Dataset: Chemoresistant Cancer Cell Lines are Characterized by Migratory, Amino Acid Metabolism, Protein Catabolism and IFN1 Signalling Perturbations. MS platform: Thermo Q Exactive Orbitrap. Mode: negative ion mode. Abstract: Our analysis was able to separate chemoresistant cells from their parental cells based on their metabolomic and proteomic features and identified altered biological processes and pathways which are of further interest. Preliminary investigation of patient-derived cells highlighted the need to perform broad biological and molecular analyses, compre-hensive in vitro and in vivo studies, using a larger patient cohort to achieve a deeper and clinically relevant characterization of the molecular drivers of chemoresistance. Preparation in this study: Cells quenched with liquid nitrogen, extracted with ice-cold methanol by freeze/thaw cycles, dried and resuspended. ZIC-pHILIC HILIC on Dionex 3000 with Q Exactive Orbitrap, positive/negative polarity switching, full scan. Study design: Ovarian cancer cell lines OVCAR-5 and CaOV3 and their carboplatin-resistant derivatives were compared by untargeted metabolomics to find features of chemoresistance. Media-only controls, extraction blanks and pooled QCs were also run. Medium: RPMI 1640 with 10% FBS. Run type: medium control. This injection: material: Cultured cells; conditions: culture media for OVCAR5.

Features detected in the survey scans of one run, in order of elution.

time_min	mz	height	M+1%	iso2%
15.48	462.988	1.6e6	19	75
15.48	87.972	1.6e6	-	-
15.48	299.985	1.2e6	-	-
15.48	407.988	1.0e6	26	-
15.48	199.970	4.9e5	-	-
15.48	329.482	4.8e5	-	-
15.48	127.943	4.7e5	-	-
15.48	108.920	4.0e5	-	-
15.48	517.988	3.2e5	-	-
15.48	437.485	2.9e5	-	-
15.48	383.484	2.6e5	-	-
15.48	91.966	2.3e5	-	-
15.48	490.491	2.1e5	-	-
15.48	519.985	2.1e5	-	-
15.48	516.991	2.0e5	-	-
15.48	327.485	1.9e5	-	-
15.49	125.001	2.2e6	-	-
15.49	197.973	2.1e6	-	-
15.49	354.985	1.5e6	-	-
15.49	409.985	1.4e6	20	57
15.49	356.982	1.3e6	24	61
15.49	144.970	1.3e6	-	-
15.49	125.946	1.2e6	-	-
15.49	460.991	1.2e6	-	-
15.49	305.976	9.3e5	-	-
15.49	252.973	5.4e5	-	-
15.49	355.984	5.1e5	-	-
15.49	328.483	4.8e5	-	-
15.49	458.995	3.6e5	-	-
15.49	302.980	2.1e5	-	-
15.49	384.482	2.0e5	-	-
15.51	248.979	2.2e6	-	-
15.51	223.798	2.2e6	-	-
15.51	250.976	1.4e6	-	-
15.51	405.991	4.6e5	-	-
15.51	106.922	3.7e5	-	-
15.51	227.793	3.6e5	-	-
15.51	331.480	2.8e5	-	-
15.51	436.487	1.9e5	-	-
15.52	246.982	1.3e6	-	-
15.52	89.969	1.3e6	-	-
15.52	123.949	1.1e6	-	-
15.52	164.012	1.1e6	-	-
15.52	466.983	5.8e5	-	-
15.52	352.988	5.1e5	-	-
15.52	330.481	5.1e5	-	-
15.52	291.209	3.7e5	-	-
15.52	413.980	3.3e5	-	-
15.52	142.051	2.3e5	-	-
15.52	468.980	2.2e5	-	-
15.54	126.998	7.8e5	-	-
15.54	162.839	6.6e5	-	-
15.54	128.900	3.9e5	-	-
15.54	319.240	2.9e5	-	-
15.55	166.009	4.0e5	-	-
15.57	145.041	8.9e5	19	-
15.58	144.869	5.9e5	-	-
15.58	126.903	5.6e5	-	-
15.58	128.040	2.4e5	-	-
15.58	145.007	1.9e5	-	-
15.60	134.894	8.0e5	-	-
15.60	146.866	6.9e5	-	-
15.60	98.960	2.7e5	-	-
15.60	181.038	2.6e5	-	-
15.60	108.937	1.9e5	-	-
15.61	101.060	1.6e6	-	-
15.61	134.882	1.2e6	-	-
15.61	132.884	1.0e6	-	-
15.61	132.854	6.3e5	-	-
15.61	130.051	4.4e5	-	-
15.61	285.095	3.3e5	-	-
15.61	148.863	2.0e5	-	-
15.61	132.908	1.9e5	-	-
15.63	175.047	2.2e6	-	-
15.63	210.065	1.2e6	-	-
15.63	377.085	1.1e6	-	-
15.63	175.828	1.0e6	-	-
15.63	138.875	8.6e5	-	-
15.63	134.851	8.5e5	-	-
15.63	157.050	7.9e5	-	-
15.63	160.842	7.1e5	-	-
15.63	136.877	7.0e5	-	-
15.63	152.883	7.0e5	-	-
15.63	246.057	6.7e5	-	-
15.63	87.009	6.5e5	-	-
15.63	150.886	6.4e5	-	-
15.63	268.801	5.4e5	-	-
15.63	212.062	3.8e5	-	-
15.63	189.988	3.3e5	-	-
15.63	233.078	2.8e5	-	-
15.64	220.776	1.7e6	-	-
15.64	195.811	1.5e6	-	-
15.64	134.857	1.4e6	-	-
15.64	132.878	1.3e6	-	-
15.64	215.782	1.0e6	-	-
15.64	260.730	9.7e5	-	-
15.64	261.137	8.7e5	-	-
15.64	134.846	6.9e5	-	-
15.64	96.976	6.5e5	-	-
15.64	174.986	5.1e5	-	-
15.64	118.951	4.2e5	-	-
15.64	96.982	2.2e5	-	-
15.64	210.842	2.1e5	-	-
15.66	197.808	2.2e6	-	-
15.66	213.784	1.1e6	-	-
15.66	258.733	8.4e5	-	-
15.66	129.019	7.1e5	-	-
15.66	101.024	4.9e5	-	-
15.66	115.040	4.6e5	-	-
15.66	89.027	3.1e5	-	-
15.66	105.019	3.1e5	-	-
15.66	152.867	3.0e5	-	-
15.66	233.005	2.6e5	-	-
15.66	263.134	2.4e5	-	-
15.66	232.047	2.4e5	-	-
15.66	134.907	2.0e5	-	-
15.67	199.805	1.1e6	-	-
15.67	90.028	6.8e5	-	-
15.67	158.082	3.8e5	-	-
15.69	283.264	2.1e6	-	-
15.69	140.919	1.6e6	-	-
15.69	161.045	9.9e5	-	-
15.69	187.097	5.5e5	-	-
15.69	163.040	3.8e5	-	-
15.69	318.665	3.3e5	-	-
15.69	144.067	3.1e5	-	-
15.69	238.108	2.9e5	-	-
15.69	171.102	2.4e5	-	-
15.71	129.055	1.7e6	-	-
15.71	142.917	1.6e6	-	-
15.71	227.201	1.3e6	-	-
15.71	145.066	7.7e5	-	-
15.71	145.029	6.0e5	-	-
15.71	157.123	2.3e5	-	-
15.72	131.082	1.0e6	-	-
15.72	199.134	9.8e5	-	-
15.72	171.066	6.3e5	-	-
15.72	183.139	5.7e5	-	-
15.72	127.040	3.8e5	-	-
15.72	132.041	3.8e5	-	-
15.72	103.040	3.5e5	-	-
15.72	115.003	3.5e5	-	-
15.72	142.051	3.3e5	-	-
15.72	88.004	2.4e5	-	-
15.72	165.019	2.3e5	-	-
15.72	132.904	1.9e5	-	-
15.74	285.846	1.2e6	-	-
15.74	284.267	4.3e5	-	-
15.74	112.040	4.1e5	-	-
15.74	126.056	2.4e5	-	-
15.74	372.221	2.4e5	-	-
15.74	185.082	2.3e5	-	-
15.74	208.934	2.1e5	-	-
15.75	283.849	1.4e6	-	-
15.75	533.252	1.1e6	-	-
15.75	281.851	8.3e5	-	-
15.75	199.170	5.0e5	-	-
15.75	287.844	4.7e5	-	-
15.75	128.071	3.0e5	-	-
15.75	532.258	3.0e5	-	-
15.75	173.081	2.9e5	-	-
15.75	177.075	2.2e5	-	-
15.77	243.894	1.3e6	-	-
15.77	161.994	7.1e5	-	-
15.77	203.922	4.0e5	-	-
15.77	116.035	3.0e5	-	-
15.77	118.051	2.2e5	-	-
15.77	245.892	2.1e5	-	-
15.78	155.065	3.5e5	-	-
15.78	162.056	2.3e5	-	-
15.78	205.920	2.0e5	-	-
15.78	177.040	1.9e5	-	-
15.78	195.051	1.9e5	-	-
15.80	269.745	2.3e6	-	-
15.80	531.254	9.7e5	-	-
15.80	320.662	9.1e5	-	-
15.80	245.103	8.4e5	-	-
15.80	371.218	7.9e5	-	-
15.80	159.066	4.1e5	-	-
15.80	167.851	3.5e5	-	-
15.80	159.993	3.4e5	-	-
15.81	308.964	1.0e6	-	-
15.81	271.743	9.0e5	-	-
15.81	145.073	6.9e5	-	-
15.81	310.962	6.7e5	-	-
15.81	134.885	6.0e5	-	-
15.81	134.849	5.7e5	-	-
15.81	169.849	4.9e5	-	-
15.81	201.925	3.9e5	-	-
15.81	166.009	3.8e5	-	-
15.81	118.933	3.4e5	-	-
15.81	354.682	2.9e5	-	-
15.81	534.255	2.8e5	-	-
15.81	253.041	2.8e5	-	-
15.81	88.040	2.3e5	-	-
15.83	284.098	2.0e6	14	-
15.83	100.985	1.9e6	-	-
15.83	713.472	1.3e6	42	-
15.83	144.028	6.1e5	-	-
15.83	324.658	5.9e5	-	-
